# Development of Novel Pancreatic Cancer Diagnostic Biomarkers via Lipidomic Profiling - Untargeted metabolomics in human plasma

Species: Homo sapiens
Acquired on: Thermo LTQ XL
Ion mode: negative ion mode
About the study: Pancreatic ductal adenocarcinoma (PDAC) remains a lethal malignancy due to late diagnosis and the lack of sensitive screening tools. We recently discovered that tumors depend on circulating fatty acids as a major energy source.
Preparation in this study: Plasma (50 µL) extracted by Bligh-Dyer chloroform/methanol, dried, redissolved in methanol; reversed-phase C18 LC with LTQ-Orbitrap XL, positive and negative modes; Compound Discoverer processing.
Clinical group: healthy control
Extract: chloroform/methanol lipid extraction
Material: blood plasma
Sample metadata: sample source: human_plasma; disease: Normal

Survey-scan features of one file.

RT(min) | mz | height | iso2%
0.18 | 190.9 | 5.0e4 | -
0.22 | 157.0 | 4.2e4 | -
0.30 | 157.0 | 5.6e4 | -
0.33 | 91.0 | 1.0e6 | -
0.40 | 173.1 | 4.5e4 | -
0.42 | 157.0 | 4.2e4 | -
0.46 | 91.0 | 3.4e5 | -
0.46 | 97.0 | 5.6e4 | -
0.56 | 157.0 | 5.4e4 | -
0.57 | 173.1 | 4.9e4 | -
0.68 | 97.0 | 5.9e4 | -
0.75 | 91.0 | 6.2e5 | -
0.82 | 157.0 | 5.1e4 | -
0.87 | 89.0 | 5.9e4 | -
0.87 | 97.0 | 5.7e4 | -
1.02 | 173.1 | 5.0e4 | -
1.06 | 160.8 | 1.0e6 | -
1.06 | 162.8 | 9.5e5 | -
1.06 | 156.9 | 1.7e5 | -
1.07 | 197.8 | 7.0e5 | -
1.07 | 195.8 | 5.8e5 | -
1.07 | 199.8 | 3.5e5 | -
1.07 | 164.8 | 3.3e5 | -
1.09 | 150.9 | 1.2e6 | -
1.10 | 152.9 | 1.1e6 | -
1.10 | 268.8 | 7.7e5 | -
1.10 | 210.8 | 6.6e5 | -
1.10 | 270.8 | 5.4e5 | -
1.10 | 208.8 | 5.2e5 | -
1.10 | 266.8 | 5.0e5 | -
1.10 | 154.9 | 3.7e5 | -
1.10 | 212.8 | 3.0e5 | -
1.11 | 94.9 | 1.4e6 | -
1.11 | 92.9 | 1.3e6 | -
1.12 | 215.0 | 3.4e6 | -
1.12 | 217.0 | 1.1e6 | -
1.15 | 278.8 | 2.4e5 | -
1.16 | 218.9 | 2.8e5 | -
1.18 | 209.1 | 4.1e5 | -
1.18 | 220.9 | 3.0e5 | -
1.20 | 225.1 | 1.2e6 | -
1.20 | 228.9 | 3.9e5 | -
1.20 | 230.9 | 2.5e5 | -
1.20 | 103.0 | 1.9e6 | -
1.20 | 105.0 | 6.8e5 | -
1.20 | 91.0 | 5.3e5 | -
1.20 | 170.9 | 4.6e5 | -
1.24 | 179.1 | 1.3e6 | -
1.26 | 113.0 | 2.7e6 | -
1.26 | 238.9 | 4.8e5 | -
1.26 | 249.0 | 4.6e5 | -
1.26 | 306.9 | 2.3e5 | -
1.26 | 129.0 | 2.2e5 | -
1.26 | 181.0 | 5.4e5 | -
1.26 | 157.0 | 4.8e5 | -
1.26 | 269.0 | 3.7e5 | -
1.30 | 89.0 | 4.5e5 | -
1.33 | 147.0 | 3.9e5 | -
1.35 | 210.8 | 2.3e5 | -
1.35 | 167.0 | 2.1e5 | -
1.36 | 152.9 | 3.8e5 | -
1.37 | 150.9 | 4.0e5 | -
1.38 | 160.8 | 1.2e6 | -
1.38 | 162.8 | 1.1e6 | -
1.38 | 164.8 | 3.6e5 | -
1.38 | 108.9 | 1.7e5 | -
1.39 | 197.8 | 7.8e5 | -
1.39 | 195.8 | 5.6e5 | -
1.49 | 199.8 | 3.8e5 | -
1.49 | 154.9 | 1.2e5 | -
1.80 | 420.2 | 4.1e6 | 3
1.80 | 410.2 | 3.1e6 | -
1.81 | 412.2 | 9.8e5 | -
1.81 | 91.0 | 8.6e5 | -
1.81 | 374.2 | 5.1e5 | -
1.85 | 239.1 | 1.7e5 | -
1.96 | 269.8 | 1.5e5 | -
1.96 | 154.9 | 1.1e5 | -
1.98 | 271.8 | 1.2e5 | -
2.13 | 293.2 | 5.2e5 | -
2.13 | 191.1 | 4.6e5 | -
2.13 | 329.2 | 1.4e5 | -
2.13 | 154.9 | 1.1e5 | -
2.25 | 91.0 | 1.4e6 | -
2.25 | 103.0 | 5.9e5 | -
2.25 | 213.0 | 3.3e5 | -
2.25 | 255.8 | 2.5e5 | -
2.25 | 257.8 | 2.5e5 | -
2.25 | 105.0 | 2.2e5 | -
2.25 | 169.0 | 1.5e5 | -
2.25 | 170.9 | 1.4e5 | -
2.25 | 221.8 | 1.3e5 | -
2.26 | 219.8 | 1.9e5 | -
2.36 | 164.9 | 1.7e5 | -
2.36 | 89.0 | 7.7e4 | -
2.43 | 160.9 | 4.7e4 | -
2.44 | 166.9 | 4.6e4 | -
2.47 | 119.9 | 5.1e4 | -
2.54 | 267.1 | 8.4e4 | -
2.56 | 91.0 | 3.5e5 | -
2.56 | 232.9 | 6.0e4 | -
2.56 | 228.9 | 4.8e4 | -
2.56 | 163.0 | 4.7e4 | -
2.72 | 265.1 | 3.2e5 | -
2.74 | 175.0 | 2.5e5 | -
2.74 | 297.2 | 1.8e5 | -
2.74 | 242.9 | 7.9e4 | -
2.77 | 233.2 | 2.0e5 | -
2.81 | 113.0 | 9.2e5 | -
2.81 | 89.0 | 5.6e4 | -
2.85 | 277.1 | 6.1e4 | -
2.88 | 173.1 | 6.1e4 | -
2.88 | 215.2 | 4.8e4 | -
2.95 | 91.0 | 2.5e5 | -
2.95 | 181.0 | 1.6e5 | -
2.95 | 238.9 | 8.1e4 | -
2.95 | 229.2 | 4.4e4 | -
2.96 | 159.0 | 5.7e4 | -
2.98 | 321.2 | 8.9e4 | -
3.02 | 311.2 | 6.0e5 | -
3.14 | 459.3 | 2.3e5 | -
3.14 | 449.3 | 1.5e5 | -
3.17 | 391.3 | 3.7e6 | 3
3.17 | 427.3 | 7.9e5 | -
3.17 | 429.3 | 2.5e5 | -
3.19 | 454.3 | 7.5e4 | -
3.24 | 326.2 | 1.2e5 | -
3.24 | 395.2 | 1.2e5 | -
3.24 | 405.2 | 7.6e4 | -
3.28 | 325.2 | 6.9e5 | -
3.28 | 293.2 | 2.4e5 | -
3.28 | 105.0 | 8.3e4 | -
3.28 | 295.2 | 7.8e4 | -
3.29 | 250.1 | 4.4e5 | -
3.29 | 238.9 | 6.7e4 | -
3.29 | 242.9 | 6.4e4 | -
3.29 | 393.2 | 6.1e4 | -
3.29 | 170.9 | 5.5e4 | -
3.35 | 343.2 | 1.4e5 | -
3.37 | 317.2 | 5.3e4 | -
3.41 | 323.2 | 3.3e5 | -
3.41 | 313.1 | 2.0e5 | -
3.41 | 315.1 | 7.2e4 | -
3.42 | 277.2 | 9.4e4 | -
3.44 | 297.2 | 7.7e4 | -
3.47 | 339.2 | 6.7e5 | -
3.51 | 249.0 | 9.8e4 | -
3.56 | 243.2 | 1.0e5 | -
3.59 | 257.2 | 8.1e4 | -
3.60 | 512.3 | 3.2e5 | -
3.60 | 201.1 | 4.0e4 | -
3.62 | 586.3 | 1.2e5 | -
3.64 | 498.3 | 7.6e4 | -
3.65 | 562.3 | 5.1e4 | -
3.66 | 319.2 | 1.6e5 | -
3.72 | 473.3 | 1.3e6 | -
3.74 | 538.3 | 6.0e5 | -
3.74 | 378.2 | 1.1e5 | -
3.74 | 528.3 | 7.4e4 | -
3.74 | 450.3 | 6.5e4 | -
3.74 | 243.2 | 5.6e4 | -
3.79 | 341.2 | 1.1e5 | -
3.80 | 297.2 | 6.2e4 | -
3.82 | 249.1 | 1.5e5 | -
3.85 | 229.2 | 4.9e4 | -
3.86 | 524.3 | 4.0e5 | 20
3.86 | 612.3 | 2.1e5 | -
3.86 | 285.2 | 1.3e5 | -
3.86 | 271.2 | 1.0e5 | -
3.88 | 588.3 | 2.6e5 | -
3.89 | 500.3 | 2.2e5 | -
3.91 | 295.2 | 6.7e4 | -
3.93 | 564.3 | 1.1e6 | 5
3.93 | 476.3 | 5.2e5 | -
3.93 | 554.3 | 9.6e4 | -
3.93 | 229.2 | 4.5e4 | -
3.93 | 145.1 | 4.5e4 | -
3.94 | 173.1 | 9.3e4 | -
3.95 | 187.1 | 5.3e4 | -
4.00 | 379.2 | 3.8e5 | -
4.00 | 333.2 | 1.0e5 | -
4.00 | 608.3 | 6.3e4 | -
4.00 | 542.3 | 6.0e4 | -
4.00 | 159.1 | 4.0e4 | -
4.01 | 369.2 | 8.7e4 | -
4.03 | 201.1 | 4.2e4 | -
4.03 | 229.2 | 3.9e4 | -
4.04 | 181.0 | 7.5e4 | -
4.06 | 590.3 | 1.0e5 | -
4.07 | 566.3 | 8.3e4 | -
4.13 | 540.3 | 3.3e6 | 5
4.14 | 452.3 | 3.7e5 | -
4.15 | 530.3 | 1.3e5 | -
4.15 | 480.3 | 4.4e4 | -
4.17 | 339.2 | 4.5e5 | -
4.17 | 608.3 | 5.9e4 | -
4.20 | 297.2 | 8.5e4 | -
4.21 | 566.3 | 9.2e5 | 5
4.22 | 478.3 | 1.6e5 | -
4.22 | 556.3 | 5.9e4 | -
